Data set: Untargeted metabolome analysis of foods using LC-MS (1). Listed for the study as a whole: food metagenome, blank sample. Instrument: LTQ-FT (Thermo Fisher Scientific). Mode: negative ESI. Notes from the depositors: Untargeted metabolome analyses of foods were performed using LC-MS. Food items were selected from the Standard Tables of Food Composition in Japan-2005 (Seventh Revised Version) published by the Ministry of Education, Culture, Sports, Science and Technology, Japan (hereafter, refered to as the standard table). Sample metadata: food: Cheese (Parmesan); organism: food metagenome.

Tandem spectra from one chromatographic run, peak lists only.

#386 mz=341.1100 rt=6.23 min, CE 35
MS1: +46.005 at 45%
mzs = [296.9006, 178.9371, 322.7917, 112.8732, 119.0638, 205.0054, 332.3325, 294.8482, 310.0273, 310.9583, 283.1619, 296.1891, 142.9694];
intensities = [100, 58, 35, 22, 19, 16, 12, 11, 10, 7, 7, 6, 5];

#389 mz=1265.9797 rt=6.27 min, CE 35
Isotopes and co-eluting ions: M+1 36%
mzs = [1106.1044, 804.0643];
intensities = [100, 21];

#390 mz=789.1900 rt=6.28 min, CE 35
mzs = [748.5555, 743.6655, 744.5287, 742.4915, 531.8493, 774.5102, 701.0084];
intensities = [100, 20, 16, 14, 12, 10, 5];

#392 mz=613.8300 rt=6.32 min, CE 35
mzs = [565.2936, 545.8330, 528.8823, 577.9018, 595.8807, 547.9114, 499.9118, 394.4721, 525.5998, 604.7661, 209.0994, 479.2566, 568.0152, 524.2907];
intensities = [100, 87, 64, 55, 55, 54, 51, 50, 50, 44, 34, 33, 33, 24];

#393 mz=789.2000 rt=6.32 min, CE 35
mzs = [701.2985, 737.4595, 742.9100, 718.8627, 771.0482, 591.1769, 771.7936];
intensities = [100, 83, 37, 28, 28, 18, 15];

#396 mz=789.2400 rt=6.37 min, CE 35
mzs = [722.3148, 728.9951, 643.6446, 771.0746, 780.3100, 744.7101, 657.7800, 743.0281, 769.9235, 699.3126, 720.9287];
intensities = [100, 99, 84, 74, 72, 53, 32, 30, 27, 26, 21];

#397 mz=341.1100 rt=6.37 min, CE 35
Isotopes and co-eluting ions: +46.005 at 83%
mzs = [296.9643, 294.9537, 160.8801, 250.8286, 178.7971, 100.9739, 267.7681, 323.1000, 248.1250, 306.8363, 283.1158, 305.2285, 209.1616, 252.8665];
intensities = [100, 69, 60, 56, 53, 42, 38, 36, 34, 27, 25, 24, 13, 10];

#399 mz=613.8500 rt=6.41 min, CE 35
mzs = [530.3502, 581.5315, 547.3869, 378.0622, 551.7453, 567.7759, 541.9426, 604.9903, 578.1050, 595.6439, 566.8909, 188.0696, 326.0986];
intensities = [100, 94, 79, 62, 33, 31, 28, 20, 18, 18, 16, 15, 12];

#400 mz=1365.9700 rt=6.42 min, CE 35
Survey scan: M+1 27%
mzs = [1276.2725];
intensities = [100];

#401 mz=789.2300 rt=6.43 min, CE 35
mzs = [701.0509, 742.8504, 699.0308, 732.6924, 779.7106, 699.9286];
intensities = [100, 34, 23, 6, 5, 4];

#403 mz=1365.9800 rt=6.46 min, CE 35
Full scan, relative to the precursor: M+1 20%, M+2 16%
mzs = [1209.3750];
intensities = [100];

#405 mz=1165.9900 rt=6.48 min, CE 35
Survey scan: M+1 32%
mzs = [1006.1167, 1077.4186, 603.1478, 1145.8667];
intensities = [100, 11, 8, 3];

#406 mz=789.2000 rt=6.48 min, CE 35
mzs = [742.5384, 757.3494, 745.9937];
intensities = [100, 32, 18];

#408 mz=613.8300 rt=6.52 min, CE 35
mzs = [568.0599, 570.0165, 515.9013, 492.8501, 523.1439, 439.8152, 551.8156, 595.6431, 436.9961, 467.9831, 542.9376];
intensities = [100, 87, 49, 22, 14, 13, 12, 12, 11, 10, 9];

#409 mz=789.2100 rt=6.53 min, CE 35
mzs = [735.9031, 721.8932, 745.8483, 443.5423, 770.2866, 765.0857, 700.9131];
intensities = [100, 66, 38, 35, 35, 23, 12];

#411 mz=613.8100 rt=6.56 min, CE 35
mzs = [526.2723, 567.8610, 585.9396, 597.9925, 595.9448, 578.0126, 557.0463, 528.0512, 523.4518, 467.0839, 296.3222, 542.9884];
intensities = [100, 77, 64, 60, 48, 36, 26, 26, 23, 23, 22, 20];

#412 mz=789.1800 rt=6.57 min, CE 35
mzs = [700.8965, 779.7231, 775.1082, 646.9297, 765.8445, 573.9486, 701.5225, 714.9258];
intensities = [100, 86, 53, 14, 9, 8, 8, 7];

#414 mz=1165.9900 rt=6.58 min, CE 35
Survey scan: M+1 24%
mzs = [1006.0490, 906.0449];
intensities = [100, 3];

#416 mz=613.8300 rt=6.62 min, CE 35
mzs = [590.4786, 595.6612, 569.4780, 594.5508, 604.3586, 567.0424, 557.8575, 180.9435, 578.3680, 467.6633];
intensities = [100, 80, 68, 54, 44, 27, 21, 21, 16, 15];

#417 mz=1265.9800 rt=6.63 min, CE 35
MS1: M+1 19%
mzs = [1105.9244, 906.0239, 661.5601, 720.1379];
intensities = [100, 19, 5, 5];

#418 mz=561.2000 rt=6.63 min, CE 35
mzs = [551.5311, 470.7399, 532.8638, 516.2641, 472.8302, 406.1514, 539.7239, 538.2095, 442.9858, 517.7237, 546.0402, 499.9884, 539.0374, 458.7292];
intensities = [100, 96, 90, 69, 66, 54, 47, 43, 41, 35, 31, 31, 30, 16];

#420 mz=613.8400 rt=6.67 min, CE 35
mzs = [578.1865, 570.5289, 576.8596, 525.8278, 539.3282, 591.0361, 524.8803, 542.9877, 584.0948, 557.8694, 565.5845, 595.8646, 568.0498];
intensities = [100, 43, 42, 38, 33, 30, 28, 20, 14, 13, 11, 9, 7];

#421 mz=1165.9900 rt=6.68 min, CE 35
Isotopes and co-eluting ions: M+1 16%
mzs = [1006.1282, 1113.2321, 906.0288];
intensities = [100, 10, 9];

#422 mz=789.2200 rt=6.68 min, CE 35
mzs = [600.6599, 776.9681, 702.3351, 744.8276, 698.9323, 743.3167];
intensities = [100, 47, 42, 34, 30, 22];

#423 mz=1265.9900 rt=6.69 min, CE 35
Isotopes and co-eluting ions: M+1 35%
mzs = [1106.0543, 906.2120, 1109.4286];
intensities = [100, 26, 7];

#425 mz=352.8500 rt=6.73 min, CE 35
mzs = [262.9015, 308.8169, 280.6920, 335.1633, 218.8254, 205.0183, 291.0109, 306.8813, 176.9533];
intensities = [100, 29, 10, 10, 6, 3, 3, 2, 2];

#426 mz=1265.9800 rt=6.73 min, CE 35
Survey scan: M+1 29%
mzs = [1210.0006, 1105.9694, 1005.9093];
intensities = [100, 99, 59];

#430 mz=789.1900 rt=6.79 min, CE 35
mzs = [752.7910, 742.7781, 484.2263, 765.3345, 722.5909, 758.4559, 717.0826, 700.9511];
intensities = [100, 98, 26, 24, 15, 14, 9, 8];

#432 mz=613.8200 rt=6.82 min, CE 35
mzs = [595.1848, 467.7575, 495.8779, 203.1346, 525.8873, 590.3489, 604.7788, 560.1089, 541.3228];
intensities = [100, 94, 66, 58, 42, 37, 29, 28, 20];

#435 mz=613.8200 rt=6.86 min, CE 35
mzs = [590.4239, 525.7974, 523.9866, 595.5867, 604.3274, 568.0126, 566.4329, 584.1227, 569.9460, 549.5989, 577.1706, 545.6533, 483.0593];
intensities = [100, 86, 69, 33, 24, 21, 20, 12, 11, 10, 10, 9, 7];

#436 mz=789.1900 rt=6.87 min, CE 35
mzs = [696.7684, 714.6402, 746.4810, 770.4658, 700.8600, 702.1813, 742.7575, 717.6941];
intensities = [100, 72, 54, 24, 21, 11, 11, 10];

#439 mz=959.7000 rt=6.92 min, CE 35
mzs = [913.8700, 887.9933];
intensities = [100, 90];

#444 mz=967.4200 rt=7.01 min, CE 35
mzs = [944.2064, 929.7037, 835.7521, 903.6026, 948.6234];
intensities = [100, 18, 15, 15, 9];

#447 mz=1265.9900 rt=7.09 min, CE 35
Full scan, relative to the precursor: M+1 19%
mzs = [1105.8451];
intensities = [100];

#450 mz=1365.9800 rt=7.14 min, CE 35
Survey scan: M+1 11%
mzs = [1205.9956];
intensities = [100];

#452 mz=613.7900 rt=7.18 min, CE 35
mzs = [545.1302, 494.9380, 594.9374, 568.1146, 575.2188, 538.8720, 453.8585, 381.9578, 569.5324, 559.1595, 525.0508];
intensities = [100, 47, 47, 37, 34, 31, 31, 23, 22, 22, 13];

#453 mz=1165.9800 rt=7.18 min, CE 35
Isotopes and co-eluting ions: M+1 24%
mzs = [1006.0251];
intensities = [100];

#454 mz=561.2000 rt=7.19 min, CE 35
mzs = [542.8823, 497.5098, 514.1322, 515.2745, 517.3734, 447.0310, 552.9626, 474.0457, 541.0448, 538.3008, 472.9386, 516.6596, 430.7205];
intensities = [100, 47, 34, 28, 25, 22, 20, 17, 13, 12, 10, 7, 5];

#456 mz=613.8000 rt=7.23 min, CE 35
mzs = [595.3881, 590.2991, 407.8538, 533.6983, 547.0038];
intensities = [100, 61, 47, 35, 21];

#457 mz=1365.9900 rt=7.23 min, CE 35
mzs = [498.0261];
intensities = [100];

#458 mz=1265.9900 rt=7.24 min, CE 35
mzs = [1106.0540, 1209.7841, 1006.1497, 783.9351, 1056.0026];
intensities = [100, 28, 27, 22, 19];

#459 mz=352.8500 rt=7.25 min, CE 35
mzs = [262.7892, 264.8709, 309.0616, 307.1429, 218.9982, 178.8440];
intensities = [100, 20, 18, 7, 6, 3];

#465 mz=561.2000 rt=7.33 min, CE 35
mzs = [517.9196, 544.4122, 502.8553, 515.1463, 542.3682, 423.1008, 472.9609, 493.9778, 447.1154, 501.1120, 486.7531];
intensities = [100, 74, 58, 46, 39, 33, 24, 19, 15, 13, 12];

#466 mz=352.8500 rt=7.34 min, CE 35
mzs = [262.8165, 309.1078, 306.9379, 265.0579, 335.0539, 190.8316, 218.8436, 322.7775, 300.3680, 289.0168, 336.1751, 285.1858, 252.3181, 344.0752];
intensities = [100, 32, 24, 19, 14, 11, 10, 10, 8, 6, 6, 5, 5, 5];

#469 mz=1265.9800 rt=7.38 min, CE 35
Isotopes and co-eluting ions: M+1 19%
mzs = [1106.0416, 896.1243];
intensities = [100, 6];

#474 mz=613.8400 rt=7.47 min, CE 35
mzs = [569.4615, 590.0325, 525.8873, 579.0209, 570.6470, 559.1781, 561.0391, 507.6990, 577.8420, 567.7101, 528.7975, 549.7307, 481.0046, 520.9106];
intensities = [100, 61, 39, 24, 22, 20, 19, 15, 14, 12, 11, 11, 8, 8];

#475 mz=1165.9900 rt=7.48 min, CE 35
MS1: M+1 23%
mzs = [1006.0575, 906.0281, 1112.7122, 1119.3596];
intensities = [100, 15, 5, 4];

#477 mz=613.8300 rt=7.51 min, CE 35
mzs = [525.9781, 590.0621, 463.8680, 568.2277, 524.3640, 546.1271, 567.4970, 551.9069, 569.5642, 497.3550, 594.8951];
intensities = [100, 77, 52, 23, 19, 16, 14, 13, 13, 10, 7];

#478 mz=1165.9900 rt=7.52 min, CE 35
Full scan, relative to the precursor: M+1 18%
mzs = [1006.0397, 906.0597, 1034.5259, 1080.3026];
intensities = [100, 11, 9, 8];

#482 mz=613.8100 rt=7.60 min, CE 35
mzs = [525.7521, 595.5655, 523.5901, 567.5992, 604.4170, 386.6671, 555.1461, 569.8167, 449.4702, 447.7928, 467.4518, 545.1367, 570.5761, 464.9933];
intensities = [100, 96, 95, 81, 71, 68, 60, 56, 55, 49, 36, 32, 27, 23];

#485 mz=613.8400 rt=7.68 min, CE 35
mzs = [596.0261, 525.6464, 568.0509, 604.3608, 543.1699, 396.8890, 507.7216, 568.8625, 479.0152, 545.5757, 435.8963, 590.7397, 598.7463, 570.2045];
intensities = [100, 84, 74, 31, 26, 21, 21, 17, 15, 15, 14, 12, 11, 9];

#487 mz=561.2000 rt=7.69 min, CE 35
mzs = [537.9482, 552.2488, 473.1060, 514.9362, 541.9653, 543.8647, 205.1227, 470.7291, 493.8224, 429.9563, 530.7349, 551.2963, 542.7477, 553.1508];
intensities = [100, 59, 53, 30, 29, 25, 25, 19, 14, 13, 13, 12, 10, 10];

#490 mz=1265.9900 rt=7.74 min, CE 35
mzs = [1105.9525, 1141.3654, 1177.6340, 824.4258, 1006.1066, 1123.3425];
intensities = [100, 28, 25, 13, 10, 7];

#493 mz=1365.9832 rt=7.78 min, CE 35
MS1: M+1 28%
mzs = [1206.4165, 1006.0610];
intensities = [100, 42];

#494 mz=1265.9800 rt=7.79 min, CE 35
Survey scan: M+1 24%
mzs = [1106.1700];
intensities = [100];

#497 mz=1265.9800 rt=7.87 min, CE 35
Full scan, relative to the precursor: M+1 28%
mzs = [1105.9453, 906.2111, 499.1080, 1006.1068];
intensities = [100, 25, 8, 5];

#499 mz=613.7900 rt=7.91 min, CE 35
mzs = [569.8182, 568.0284, 454.7952, 481.0033, 525.9083, 467.5471, 524.7448, 596.1268, 595.3762];
intensities = [100, 75, 36, 35, 29, 28, 12, 12, 11];

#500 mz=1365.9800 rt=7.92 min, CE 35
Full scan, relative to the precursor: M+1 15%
mzs = [543.3160, 1249.6499];
intensities = [100, 80];

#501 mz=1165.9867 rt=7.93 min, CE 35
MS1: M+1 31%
mzs = [1006.1780, 885.2466, 906.1683, 1078.7841];
intensities = [100, 23, 12, 7];

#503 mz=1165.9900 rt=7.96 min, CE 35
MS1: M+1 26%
mzs = [1005.9799, 1131.8219, 906.0288];
intensities = [100, 17, 14];
